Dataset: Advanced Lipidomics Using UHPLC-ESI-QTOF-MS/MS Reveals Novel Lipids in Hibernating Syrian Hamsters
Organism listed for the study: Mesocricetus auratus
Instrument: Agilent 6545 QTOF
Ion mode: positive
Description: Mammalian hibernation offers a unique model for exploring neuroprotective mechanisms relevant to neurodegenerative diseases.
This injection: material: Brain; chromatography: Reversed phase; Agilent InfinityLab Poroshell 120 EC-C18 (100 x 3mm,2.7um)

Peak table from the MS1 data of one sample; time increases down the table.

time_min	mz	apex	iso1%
8.72	340.393	5.4e2	-
8.74	718.574	2.0e3	-
8.75	214.253	4.8e2	-
8.75	198.993	4.3e2	-
8.75	104.107	5.2e2	-
8.75	812.660	4.5e2	-
8.76	719.577	1.1e3	36
8.76	796.585	5.0e2	-
8.76	377.329	4.4e2	-
8.77	391.351	5.3e2	-
8.77	171.156	4.4e2	-
8.77	395.305	4.6e2	-
8.79	758.650	9.9e2	57
8.79	461.286	5.1e2	-
8.79	814.559	4.3e2	-
8.79	140.126	4.3e2	-
8.80	126.111	6.8e2	-
8.80	582.546	5.2e2	-
8.80	695.593	9.4e2	40
8.80	103.131	8.9e2	-
8.80	165.055	4.6e2	-
8.81	849.586	6.2e2	-
8.81	443.304	4.4e2	-
8.82	742.537	5.9e2	53
8.83	848.583	1.3e3	-
8.83	564.535	4.8e2	-
8.85	782.554	7.2e2	-
8.86	198.185	6.5e2	-
8.87	399.317	4.5e2	-
8.87	784.665	5.4e2	50
8.87	165.055	4.5e2	-
8.89	751.545	7.6e2	-
8.90	621.520	1.5e3	-
8.91	101.107	4.8e2	-
8.91	112.095	6.6e2	-
8.91	658.510	5.2e2	-
8.92	669.622	2.0e3	-
8.92	750.542	1.5e3	-
8.92	513.419	4.5e2	-
8.93	563.467	5.5e2	-
8.94	670.625	5.9e2	-
8.94	214.253	4.8e2	-
8.95	622.523	8.0e2	-
8.96	505.387	1.1e3	-
8.97	198.993	5.0e2	-
8.97	188.968	4.7e2	-
8.98	164.926	4.8e2	-
8.99	746.509	7.0e2	56
8.99	105.029	5.6e2	-
8.99	522.515	5.0e2	-
9.00	720.555	4.4e2	-
9.00	112.112	4.3e2	-
9.01	792.596	5.3e2	-
9.02	104.992	4.2e2	-
9.02	294.206	4.3e2	-
9.03	754.538	5.2e2	-
9.03	576.475	5.8e2	-
9.03	700.528	5.2e2	-
9.04	423.336	6.9e2	-
9.05	395.305	7.3e2	-
9.06	775.572	1.1e3	-
9.06	605.549	7.7e2	-
9.06	409.320	7.2e2	-
9.06	941.536	6.8e2	-
9.06	443.305	5.6e2	-
9.07	429.289	5.3e2	-
9.07	774.584	4.7e2	-
9.07	861.585	1.1e3	53
9.07	811.547	6.2e2	-
9.07	857.571	6.2e2	64
9.08	795.577	1.2e3	61
9.08	771.566	7.3e2	-
9.08	639.614	5.7e2	-
9.08	847.562	5.5e2	90
9.08	917.593	5.3e2	-
9.09	151.096	5.3e2	-
9.10	843.641	5.9e2	-
9.11	1462.204	1.1e3	90
9.11	1484.186	1.0e3	87
9.11	776.570	8.3e2	-
9.11	837.596	6.8e2	-
9.11	942.539	4.5e2	-
9.11	814.556	4.3e2	-
9.11	860.586	4.3e2	-
9.12	785.588	1.0e3	-
9.12	770.565	1.5e3	-
9.12	842.638	8.3e2	-
9.12	1120.372	5.7e2	-
9.13	849.046	8.4e2	92
9.13	776.062	5.2e2	-
9.14	754.092	9.2e2	-
9.14	184.073	5.2e2	-
9.16	1121.855	8.1e2	118
9.16	903.515	5.2e2	-
9.16	866.555	4.2e2	-
9.17	600.325	1.3e3	-
9.17	745.562	1.2e3	62
9.17	796.545	1.1e3	63
9.17	851.648	7.2e2	50
9.17	778.048	5.4e2	74
9.17	1216.332	4.9e2	-
9.17	880.527	4.3e2	-
9.18	796.635	1.5e3	-
9.18	1123.339	1.0e3	148
9.18	808.653	6.8e2	65
9.20	814.510	1.3e3	50
9.20	902.511	9.4e2	-
9.20	936.553	7.2e2	54
9.20	920.557	6.6e2	57
9.20	860.537	4.9e2	-
9.20	865.553	1.3e3	-
9.20	850.528	1.1e3	99
9.20	854.538	5.0e2	59
9.21	863.551	7.4e2	-
9.21	541.307	7.2e2	-
9.22	775.531	5.4e2	-
9.22	851.532	4.7e2	-
9.23	777.548	7.4e2	-
9.23	876.508	5.0e2	-
9.25	869.657	8.6e2	-
9.25	750.543	5.3e2	-
9.25	120.091	4.3e2	-
9.25	236.128	4.3e2	-
9.25	601.327	4.4e2	-
9.26	944.500	1.0e3	53
9.26	868.653	9.3e2	-
9.26	770.613	9.2e2	61
9.26	828.667	6.1e2	-
9.26	395.304	5.8e2	-
9.27	840.571	2.0e3	53
9.27	101.107	6.0e2	-
9.29	409.321	6.2e2	-
9.30	429.289	5.4e2	-
9.30	461.286	4.6e2	-
9.31	862.555	5.2e2	-
9.31	742.538	1.2e3	41
9.31	276.144	5.6e2	-
9.32	778.610	5.2e2	-
9.32	423.336	5.0e2	-
9.32	457.319	4.9e2	-
9.33	150.113	6.1e2	-
9.34	395.305	7.2e2	-
9.34	443.305	5.8e2	-
9.35	124.112	4.8e2	-
9.35	1484.145	4.2e2	102
9.36	766.560	1.9e3	-
9.36	726.543	6.5e2	43
9.37	770.062	1.5e3	-
9.37	602.492	8.6e2	45
9.37	1516.129	5.6e2	117
9.38	767.563	1.1e3	-
9.38	625.598	7.8e2	-
9.38	835.530	5.3e2	-
9.38	832.586	6.9e2	-
9.40	1497.158	5.3e2	-
9.41	837.610	7.6e2	-
9.41	1150.047	4.9e2	69
9.41	869.553	4.3e2	-
9.43	772.581	6.1e2	-
9.43	947.577	4.7e2	-
9.44	1594.179	5.4e2	103
9.44	626.341	4.7e2	-
9.44	928.527	9.6e2	-
9.44	1256.335	5.4e2	158
9.44	1199.329	4.7e2	111
9.45	834.669	9.9e2	-
9.45	566.320	7.4e2	-
9.45	1235.837	5.3e2	-
9.45	1188.335	4.2e2	90
9.46	771.578	1.1e3	87
9.46	1346.097	9.5e2	95
9.46	548.533	8.5e2	-
9.47	823.566	9.8e2	-
9.47	880.555	7.3e2	-
9.47	1200.331	4.6e2	-
9.47	877.666	1.1e3	57
9.47	835.672	5.5e2	-
9.47	1573.124	4.6e2	-
9.49	877.045	1.7e3	53
9.49	803.563	8.3e2	82
9.49	889.568	7.6e2	-
9.49	1257.337	6.4e2	-
9.49	1525.181	4.7e2	-
9.49	1235.339	4.5e2	93
9.51	1542.651	9.0e2	62
9.51	1550.139	6.0e2	112
9.52	962.568	7.1e2	-
9.52	946.573	6.8e2	-
9.52	892.571	5.1e2	-
9.52	1188.838	4.6e2	-
9.52	840.527	1.7e3	-
9.52	822.562	1.5e3	-
9.52	970.517	1.2e3	-
9.52	825.559	8.8e2	-
9.52	804.564	4.9e2	-
9.53	876.543	1.4e3	-
9.53	692.524	6.2e2	-
9.53	759.626	4.6e2	-
9.55	848.613	5.5e2	-
9.55	884.535	4.6e2	-
